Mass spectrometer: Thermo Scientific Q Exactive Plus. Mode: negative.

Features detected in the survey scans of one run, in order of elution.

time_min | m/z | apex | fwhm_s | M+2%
12.30 | 497.2582 | 8.2e4 | 3 | -
12.31 | 481.3532 | 9.6e5 | 3 | 5
12.31 | 315.2539 | 9.5e5 | 3 | -
12.31 | 132.8678 | 4.0e5 | 35 | -
12.31 | 515.2683 | 3.5e5 | 3 | -
12.31 | 134.8650 | 2.0e5 | 41 | -
12.31 | 537.3435 | 1.9e5 | 15 | -
12.31 | 269.1760 | 1.7e5 | 3 | -
12.32 | 537.2157 | 6.7e5 | 3 | 19
12.32 | 805.5827 | 5.9e5 | 3 | -
12.32 | 557.3150 | 4.2e5 | 10 | -
12.32 | 427.2615 | 3.8e5 | 3 | -
12.32 | 529.2840 | 3.2e5 | 3 | -
12.32 | 843.6839 | 2.8e5 | 3 | -
12.32 | 423.2753 | 2.6e5 | 22 | -
12.32 | 539.3591 | 2.5e5 | 23 | -
12.32 | 465.2857 | 2.5e5 | 32 | -
12.32 | 821.5786 | 2.1e5 | 3 | -
12.32 | 537.3253 | 2.0e5 | 6 | 21
12.32 | 521.3485 | 1.8e5 | 18 | -
12.32 | 571.2946 | 1.5e5 | 4 | -
12.32 | 109.3239 | 1.5e5 | 3 | -
12.32 | 510.3154 | 1.2e5 | 15 | -
12.32 | 527.2599 | 1.1e5 | 3 | -
12.32 | 578.2186 | 1.1e5 | 3 | -
12.32 | 553.3586 | 9.2e4 | 4 | -
12.32 | 395.2103 | 8.9e4 | 3 | -
12.32 | 285.2072 | 8.4e4 | 8 | -
12.33 | 495.3329 | 8.4e5 | 14 | -
12.33 | 498.3520 | 7.7e5 | 12 | -
12.33 | 727.1879 | 4.5e5 | 2 | -
12.33 | 449.3271 | 4.0e5 | 4 | -
12.33 | 417.2648 | 4.0e5 | 3 | -
12.33 | 353.0830 | 2.5e5 | 3 | -
12.33 | 514.3383 | 1.8e5 | 3 | -
12.33 | 509.2940 | 1.5e5 | 3 | -
12.33 | 313.2385 | 1.4e5 | 7 | -
12.33 | 487.3190 | 1.0e5 | 2 | -
12.33 | 841.6680 | 8.9e4 | 3 | -
12.33 | 363.2181 | 8.7e4 | 3 | -
12.35 | 360.2757 | 9.1e5 | 3 | -
12.35 | 465.3042 | 4.7e5 | 34 | -
12.35 | 511.3276 | 4.7e5 | 29 | -
12.35 | 571.0857 | 3.6e5 | 2 | -
12.35 | 511.3097 | 1.6e5 | 4 | -
12.35 | 433.2595 | 8.2e4 | 4 | -
12.36 | 469.3174 | 2.0e5 | 27 | -
12.36 | 451.2163 | 1.4e5 | 5 | -
12.36 | 447.2754 | 1.0e5 | 24 | -
12.36 | 649.0282 | 9.8e4 | 3 | -
12.36 | 349.2002 | 8.5e4 | 4 | -
12.37 | 197.8080 | 1.1e5 | 3 | -
12.40 | 379.0763 | 4.7e5 | 3 | -
12.40 | 661.1175 | 3.9e5 | 3 | -
12.40 | 637.1562 | 3.3e5 | 3 | -
12.40 | 447.0836 | 2.6e5 | 3 | -
12.40 | 378.1923 | 1.9e5 | 3 | -
12.40 | 693.0549 | 1.8e5 | 3 | -
12.40 | 464.0926 | 1.4e5 | 3 | -
12.40 | 429.2316 | 1.1e5 | 3 | -
12.41 | 417.2315 | 2.9e5 | 5 | -
12.41 | 613.3005 | 2.6e5 | 4 | -
12.41 | 479.3017 | 2.0e5 | 3 | -
12.41 | 536.3592 | 1.6e5 | 11 | -
12.41 | 309.2073 | 1.5e5 | 3 | -
12.41 | 559.3312 | 1.4e5 | 3 | -
12.41 | 676.3351 | 1.3e5 | 3 | -
12.41 | 499.3538 | 1.2e5 | 12 | -
12.41 | 654.3144 | 1.2e5 | 3 | -
12.41 | 681.1825 | 1.1e5 | 3 | -
12.41 | 695.1613 | 8.9e4 | 4 | -
12.43 | 523.3100 | 4.9e5 | 5 | -
12.43 | 481.2631 | 3.0e5 | 5 | -
12.43 | 1035.4113 | 2.0e5 | 3 | -
12.43 | 495.2790 | 1.6e5 | 8 | -
12.43 | 1079.4192 | 1.5e5 | 3 | -
12.43 | 722.1723 | 1.4e5 | 3 | -
12.43 | 533.3483 | 1.1e5 | 4 | -
12.44 | 443.0884 | 8.0e5 | 3 | -
12.44 | 727.1877 | 4.4e5 | 3 | -
12.44 | 506.0842 | 3.6e5 | 3 | -
12.44 | 771.2362 | 3.5e5 | 3 | -
12.44 | 815.2636 | 3.1e5 | 3 | -
12.44 | 859.3161 | 2.9e5 | 3 | -
12.44 | 903.3449 | 2.6e5 | 3 | -
12.44 | 947.3556 | 2.4e5 | 3 | -
12.44 | 520.3642 | 2.1e5 | 3 | -
12.44 | 991.3837 | 2.0e5 | 3 | -
12.44 | 528.1049 | 1.4e5 | 4 | -
12.44 | 651.1353 | 1.3e5 | 3 | -
12.44 | 700.1525 | 1.3e5 | 3 | -
12.44 | 463.3064 | 1.1e5 | 5 | -
12.46 | 513.2894 | 2.3e5 | 4 | -
12.46 | 191.1079 | 2.2e5 | 4 | -
12.46 | 439.3078 | 1.1e5 | 3 | -
12.47 | 305.1759 | 8.1e5 | 4 | -
12.47 | 417.0954 | 7.2e5 | 4 | -
12.47 | 351.1814 | 4.4e5 | 4 | -
12.47 | 465.3220 | 2.3e5 | 6 | -
12.47 | 524.3509 | 1.8e5 | 4 | -
12.47 | 567.2996 | 1.5e5 | 4 | -
12.47 | 349.2022 | 1.4e5 | 4 | -
12.47 | 367.1584 | 1.0e5 | 3 | -
12.47 | 373.1632 | 9.4e4 | 4 | -
12.49 | 311.2229 | 3.7e5 | 4 | -
12.49 | 513.3256 | 2.0e5 | 5 | -
12.50 | 190.9286 | 9.3e5 | 40 | -
12.50 | 146.9387 | 5.3e5 | 45 | -
12.50 | 481.3170 | 3.5e5 | 3 | -
12.50 | 554.3483 | 2.2e5 | 5 | -
12.50 | 235.9262 | 2.1e5 | 29 | -
12.51 | 433.2595 | 3.6e5 | 2 | -
12.51 | 395.2438 | 2.5e5 | 3 | -
12.51 | 349.2386 | 8.6e4 | 2 | -
12.52 | 313.2385 | 6.9e5 | 3 | -
12.52 | 399.3228 | 9.8e4 | 3 | -
12.52 | 493.3172 | 4.4e5 | 28 | -
12.52 | 447.3115 | 3.8e5 | 5 | -
12.52 | 327.0873 | 3.4e5 | 2 | -
12.52 | 417.2316 | 2.7e5 | 3 | -
12.52 | 535.2000 | 2.0e5 | 3 | -
12.52 | 465.2317 | 1.0e5 | 5 | -
12.53 | 457.2570 | 5.3e5 | 3 | -
12.53 | 474.2857 | 2.3e5 | 3 | -
12.53 | 482.2865 | 1.1e5 | 3 | -
12.55 | 315.2540 | 4.6e5 | 3 | -
12.55 | 511.3086 | 1.1e5 | 13 | -
12.55 | 421.0904 | 1.0e5 | 3 | -
12.56 | 479.2474 | 5.4e5 | 3 | -
12.56 | 583.2567 | 1.5e5 | 2 | -
12.56 | 307.1916 | 9.8e4 | 3 | -
12.57 | 447.0835 | 2.0e5 | 3 | -
12.57 | 533.3102 | 1.3e5 | 3 | -
12.58 | 507.1013 | 6.0e5 | 3 | -
12.58 | 511.0957 | 3.1e5 | 3 | -
12.58 | 481.3536 | 2.3e5 | 3 | -
12.58 | 570.0966 | 2.1e5 | 3 | -
12.58 | 446.2373 | 1.6e5 | 3 | -
12.59 | 551.3048 | 8.2e5 | 4 | -
12.59 | 443.0885 | 7.9e5 | 6 | -
12.59 | 425.1181 | 4.2e5 | 3 | -
12.59 | 459.2731 | 3.6e5 | 3 | -
12.59 | 499.3100 | 2.6e5 | 6 | -
12.59 | 471.3477 | 2.5e5 | 3 | -
12.59 | 506.0842 | 2.4e5 | 5 | -
12.59 | 415.3177 | 2.4e5 | 3 | -
12.59 | 513.2894 | 1.8e5 | 4 | -
12.59 | 517.3531 | 1.7e5 | 3 | -
12.59 | 493.2633 | 1.5e5 | 6 | -
12.59 | 528.1051 | 1.3e5 | 4 | -
12.59 | 550.1069 | 8.9e4 | 3 | -
12.60 | 513.3255 | 1.7e5 | 3 | -
12.60 | 429.2647 | 9.3e4 | 3 | -
12.60 | 523.3280 | 9.1e4 | 3 | -
12.60 | 419.2443 | 8.7e4 | 19 | -
12.60 | 421.2958 | 8.2e4 | 2 | -
12.62 | 479.3377 | 7.9e5 | 3 | -
12.62 | 385.0928 | 5.9e5 | 3 | -
12.62 | 535.2002 | 3.8e5 | 3 | 24
12.62 | 449.2909 | 3.0e5 | 16 | -
12.62 | 781.5815 | 2.5e5 | 3 | -
12.62 | 463.3067 | 1.4e5 | 4 | -
12.62 | 343.2125 | 1.2e5 | 3 | -
12.62 | 474.2857 | 1.1e5 | 3 | -
12.63 | 391.2855 | 7.8e5 | 5 | -
12.63 | 287.2229 | 7.0e5 | 3 | -
12.63 | 420.2504 | 5.8e5 | 3 | -
12.63 | 345.2105 | 3.5e5 | 6 | -
12.63 | 374.2446 | 1.1e5 | 3 | -
12.63 | 459.2602 | 9.8e4 | 2 | -
12.63 | 437.2387 | 8.3e4 | 6 | -
12.64 | 481.1079 | 5.9e5 | 3 | -
12.64 | 523.3100 | 2.2e5 | 5 | -
12.64 | 339.0874 | 1.7e5 | 2 | -
12.64 | 491.3378 | 1.5e5 | 4 | -
12.65 | 467.2473 | 5.2e5 | 5 | -
12.65 | 569.3095 | 1.6e5 | 3 | -
12.65 | 547.3277 | 1.3e5 | 3 | -
12.65 | 586.3389 | 9.3e4 | 2 | -
12.66 | 425.1490 | 7.9e5 | 3 | -
12.66 | 464.1597 | 6.0e5 | 3 | 9
12.66 | 497.2944 | 5.7e5 | 5 | -
12.66 | 425.2911 | 3.0e5 | 10 | -
12.66 | 361.1327 | 2.6e5 | 3 | -
12.66 | 442.1391 | 1.9e5 | 3 | -
12.66 | 379.1436 | 1.1e5 | 3 | -
12.66 | 535.3098 | 1.1e5 | 5 | -
12.66 | 617.2943 | 9.3e4 | 5 | -
12.66 | 493.1363 | 8.2e4 | 3 | -
12.67 | 265.1810 | 9.7e5 | 3 | -
12.67 | 481.2630 | 5.5e5 | 4 | -
12.67 | 195.1391 | 3.0e5 | 3 | -
12.67 | 263.1654 | 1.5e5 | 3 | -
12.67 | 424.2468 | 1.1e5 | 2 | -
12.67 | 311.1866 | 1.1e5 | 3 | -
12.67 | 446.2373 | 1.1e5 | 4 | -
12.67 | 475.1974 | 8.9e4 | 3 | -
12.69 | 425.1182 | 5.0e5 | 3 | -
12.69 | 487.3431 | 1.7e5 | 3 | -
12.69 | 464.1291 | 1.0e5 | 2 | -
12.69 | 643.4271 | 9.2e4 | 6 | -
12.71 | 571.1139 | 2.7e5 | 3 | -
12.71 | 753.4285 | 1.2e5 | 5 | -
12.72 | 481.1078 | 3.9e5 | 4 | -
12.72 | 461.1014 | 1.1e5 | 2 | -
12.72 | 566.1241 | 9.9e4 | 4 | -
12.72 | 575.1086 | 9.8e4 | 2 | -
12.72 | 507.1009 | 1.0e6 | 5 | -
12.72 | 387.1789 | 7.5e5 | 3 | -
12.72 | 449.1736 | 7.1e5 | 3 | 26
12.72 | 498.2134 | 6.8e5 | 3 | -
12.72 | 345.2105 | 4.0e5 | 4 | -
12.72 | 476.1925 | 2.5e5 | 2 | -
12.72 | 84.0077 | 2.1e5 | 4 | -
12.72 | 283.1916 | 2.0e5 | 3 | -
12.72 | 129.9757 | 1.5e5 | 21 | -
12.72 | 271.1916 | 1.5e5 | 3 | -
12.72 | 426.1899 | 1.5e5 | 3 | -
12.72 | 485.1027 | 1.4e5 | 3 | -
12.72 | 419.1161 | 1.3e5 | 3 | -
12.72 | 374.2365 | 1.3e5 | 3 | -
12.72 | 570.0966 | 1.3e5 | 5 | -
12.72 | 537.3437 | 1.2e5 | 17 | -
12.72 | 660.4174 | 1.2e5 | 4 | -
12.72 | 349.1657 | 1.1e5 | 3 | -
12.72 | 787.4195 | 9.2e4 | 4 | -
12.72 | 558.1193 | 9.2e4 | 4 | -
12.72 | 80.0118 | 8.7e4 | 5 | -
12.74 | 124.0016 | 6.4e5 | 10 | -
12.74 | 191.0076 | 2.9e5 | 18 | -
12.74 | 168.9867 | 2.5e5 | 20 | -
12.74 | 511.0960 | 2.1e5 | 4 | -
12.74 | 398.2545 | 2.1e5 | 3 | -
12.74 | 333.2073 | 1.7e5 | 4 | -
12.74 | 497.1029 | 1.2e5 | 3 | -
12.74 | 550.1070 | 1.2e5 | 3 | -
12.74 | 381.2261 | 1.1e5 | 4 | -
12.74 | 285.2073 | 1.1e5 | 5 | -
12.74 | 376.2339 | 1.0e5 | 3 | -
12.74 | 448.2340 | 8.9e4 | 3 | -
12.74 | 475.3062 | 8.6e4 | 57 | -
12.75 | 146.9660 | 8.9e5 | 3 | -
12.75 | 495.2788 | 7.0e5 | 5 | -
12.75 | 293.1757 | 1.9e5 | 4 | -
12.75 | 499.3102 | 1.6e5 | 4 | -
12.75 | 481.3543 | 1.2e5 | 4 | -
12.75 | 345.0320 | 9.4e4 | 3 | -
12.77 | 489.1306 | 6.1e5 | 3 | -
12.77 | 545.1205 | 4.9e5 | 3 | -
12.77 | 224.0930 | 1.8e5 | 2 | -
12.78 | 433.2595 | 4.6e5 | 3 | -
12.78 | 446.2372 | 2.5e5 | 3 | -
12.78 | 829.2227 | 1.7e5 | 4 | -
12.78 | 449.3280 | 1.6e5 | 5 | -
12.78 | 387.2539 | 1.4e5 | 2 | -
12.79 | 341.1030 | 2.9e5 | 3 | -
12.79 | 635.1260 | 1.6e5 | 2 | -
12.79 | 763.1501 | 1.4e5 | 2 | -
12.79 | 393.2497 | 1.3e5 | 3 | -
12.79 | 407.3280 | 1.1e5 | 3 | -
12.81 | 493.3172 | 7.8e5 | 5 | -
12.81 | 417.2646 | 3.2e5 | 3 | -
12.81 | 215.1653 | 2.8e5 | 3 | -
12.81 | 331.1916 | 1.3e5 | 6 | -
12.83 | 549.2892 | 1.1e6 | 8 | -
12.83 | 394.2962 | 3.2e5 | 2 | -
12.83 | 315.2541 | 2.0e5 | 3 | -
12.83 | 525.3256 | 1.3e5 | 6 | -
12.84 | 528.1414 | 6.1e5 | 2 | -
12.84 | 506.1206 | 3.6e5 | 2 | -
12.84 | 266.1035 | 2.0e5 | 3 | -
12.84 | 401.2656 | 1.6e5 | 3 | -
12.84 | 525.1139 | 9.0e4 | 3 | -
12.84 | 557.1178 | 8.6e4 | 2 | -
12.85 | 345.2105 | 2.8e5 | 3 | -
12.85 | 575.1086 | 2.3e5 | 4 | -
12.85 | 614.1195 | 8.9e4 | 4 | -
12.85 | 265.1576 | 8.3e4 | 7 | -
12.86 | 419.2805 | 5.1e5 | 3 | -
12.86 | 571.1136 | 4.2e5 | 5 | -
12.86 | 459.2025 | 1.5e5 | 2 | -
12.86 | 463.3065 | 1.4e5 | 3 | -
12.86 | 549.1156 | 1.2e5 | 2 | -
12.87 | 300.1243 | 1.2e5 | 2 | -
12.88 | 553.1433 | 7.0e5 | 3 | -
12.88 | 592.1540 | 2.8e5 | 3 | -
12.88 | 570.1333 | 2.0e5 | 3 | -
12.88 | 361.2386 | 1.0e5 | 2 | -
12.89 | 438.2627 | 3.4e5 | 3 | -
12.89 | 451.3066 | 2.4e5 | 16 | -
12.89 | 875.2550 | 1.8e5 | 2 | -
12.89 | 326.9033 | 1.1e5 | 22 | -
12.90 | 449.3273 | 2.9e5 | 3 | -
12.90 | 505.3538 | 2.0e5 | 3 | -
12.92 | 539.3407 | 3.1e5 | 11 | -
12.92 | 609.1329 | 2.0e5 | 3 | -
12.92 | 507.1014 | 1.0e5 | 5 | -
12.92 | 263.1654 | 5.5e5 | 2 | -
12.92 | 243.1966 | 4.5e5 | 2 | -
12.92 | 505.1143 | 2.8e5 | 3 | -
12.92 | 533.2943 | 1.8e5 | 6 | -
12.92 | 514.3172 | 8.7e4 | 3 | -
12.93 | 563.1196 | 2.1e5 | 2 | -
12.93 | 401.1818 | 1.1e5 | 2 | -
12.94 | 635.1258 | 3.0e5 | 5 | -
12.94 | 185.9496 | 2.1e5 | 38 | -
12.94 | 325.2022 | 1.8e5 | 3 | -
12.94 | 258.9159 | 1.4e5 | 23 | -
12.94 | 151.9965 | 1.1e5 | 21 | -
12.95 | 592.1540 | 5.9e5 | 3 | -
12.95 | 570.1332 | 3.3e5 | 3 | -
12.95 | 383.3280 | 2.8e5 | 3 | -
12.95 | 345.2106 | 2.5e5 | 3 | -
12.95 | 555.2998 | 1.7e5 | 4 | -
12.95 | 277.1810 | 1.1e5 | 3 | -
12.95 | 621.1305 | 1.0e5 | 3 | -
12.95 | 180.9735 | 9.8e4 | 21 | -
12.95 | 248.9607 | 9.7e4 | 19 | -
12.95 | 613.1276 | 8.5e4 | 3 | -
12.95 | 253.9372 | 8.4e4 | 18 | -
12.97 | 333.2072 | 7.9e5 | 3 | -
12.97 | 315.2540 | 7.4e5 | 5 | -
12.97 | 419.2802 | 1.5e5 | 4 | -
12.97 | 355.2492 | 8.4e4 | 8 | -
12.98 | 309.2072 | 1.7e5 | 3 | -
12.98 | 639.1208 | 1.3e5 | 4 | -
12.98 | 653.1514 | 6.6e5 | 2 | -
12.98 | 438.2627 | 3.4e5 | 3 | -
12.98 | 670.1410 | 1.0e5 | 2 | -
12.99 | 146.9659 | 7.7e5 | 4 | -
12.99 | 489.1303 | 6.0e5 | 3 | -
12.99 | 285.2071 | 5.3e5 | 2 | -
12.99 | 537.2157 | 4.1e5 | 4 | 38
12.99 | 498.2833 | 3.2e5 | 3 | -
12.99 | 673.1447 | 3.0e5 | 2 | -
12.99 | 527.2603 | 3.0e5 | 5 | -
12.99 | 477.3221 | 2.8e5 | 19 | -
12.99 | 523.3642 | 2.5e5 | 29 | -
12.99 | 455.2415 | 2.5e5 | 3 | -
12.99 | 528.1412 | 2.0e5 | 2 | -
12.99 | 571.1136 | 1.8e5 | 5 | -
12.99 | 738.5077 | 1.4e5 | 93 | -
12.99 | 701.4688 | 1.4e5 | 6 | -
12.99 | 578.2178 | 1.3e5 | 3 | -
12.99 | 605.2025 | 1.1e5 | 5 | 43
12.99 | 449.2435 | 1.0e5 | 3 | -
12.99 | 97.4389 | 9.9e4 | 3 | -
12.99 | 109.3239 | 8.8e4 | 3 | -
13.01 | 454.2806 | 4.7e5 | 3 | -
13.01 | 87.0666 | 4.5e5 | 2 | -
13.01 | 427.2620 | 3.5e5 | 3 | 29
13.01 | 699.1379 | 2.9e5 | 3 | -
13.01 | 491.2097 | 1.5e5 | 3 | -
13.01 | 883.5535 | 1.2e5 | 3 | -
13.01 | 718.4591 | 9.3e4 | 4 | -
13.01 | 409.2960 | 9.3e4 | 3 | -
13.02 | 313.2385 | 3.5e5 | 3 | -
13.02 | 609.1327 | 1.9e5 | 4 | -
13.02 | 233.0608 | 1.2e5 | 2 | -
13.02 | 525.3806 | 1.1e5 | 11 | -
13.03 | 617.1550 | 1.1e6 | 3 | -
13.03 | 656.1661 | 5.3e5 | 3 | -
13.03 | 469.1077 | 3.0e5 | 2 | -
13.03 | 634.1455 | 2.8e5 | 3 | -
13.03 | 243.1966 | 1.8e5 | 3 | -
13.03 | 453.3224 | 1.7e5 | 9 | -
13.03 | 520.3642 | 1.5e5 | 3 | -
13.03 | 703.1329 | 8.3e4 | 4 | -
13.05 | 485.3273 | 1.5e5 | 3 | -
13.05 | 551.1272 | 8.2e4 | 4 | -
13.06 | 101.9808 | 5.2e5 | 56 | -
13.06 | 229.1810 | 1.6e5 | 4 | -
13.06 | 737.1577 | 1.1e5 | 3 | -
13.06 | 500.2780 | 9.7e4 | 8 | -
13.06 | 269.2124 | 8.6e4 | 4 | -
13.07 | 293.2124 | 1.2e5 | 5 | -
13.08 | 763.1730 | 1.3e5 | 4 | -
13.08 | 555.2996 | 5.7e5 | 6 | -
13.08 | 409.3436 | 2.7e5 | 3 | -
13.08 | 383.2419 | 1.5e5 | 2 | -
13.08 | 400.2705 | 1.1e5 | 3 | -
13.09 | 553.1431 | 9.1e5 | 3 | 2
13.09 | 592.1538 | 4.4e5 | 3 | -
13.09 | 564.3307 | 2.3e5 | 3 | -
13.09 | 570.1333 | 2.3e5 | 3 | -
13.09 | 433.2959 | 2.1e5 | 4 | 20
13.09 | 229.1446 | 1.8e5 | 2 | -
13.09 | 309.2073 | 1.5e5 | 4 | -
13.09 | 635.1257 | 1.5e5 | 6 | -
13.09 | 507.3146 | 9.2e4 | 6 | -
13.10 | 457.2573 | 5.9e5 | 4 | -
13.10 | 681.1676 | 5.9e5 | 3 | -
13.10 | 474.2861 | 4.7e5 | 4 | 40
13.10 | 313.0787 | 4.1e5 | 3 | -
13.10 | 720.1787 | 2.8e5 | 3 | -
13.10 | 698.1574 | 1.6e5 | 3 | -
13.10 | 783.6000 | 1.2e5 | 2 | -
13.10 | 452.2650 | 1.1e5 | 2 | -
13.10 | 525.2449 | 8.7e4 | 4 | -
13.11 | 476.3018 | 3.8e5 | 4 | -
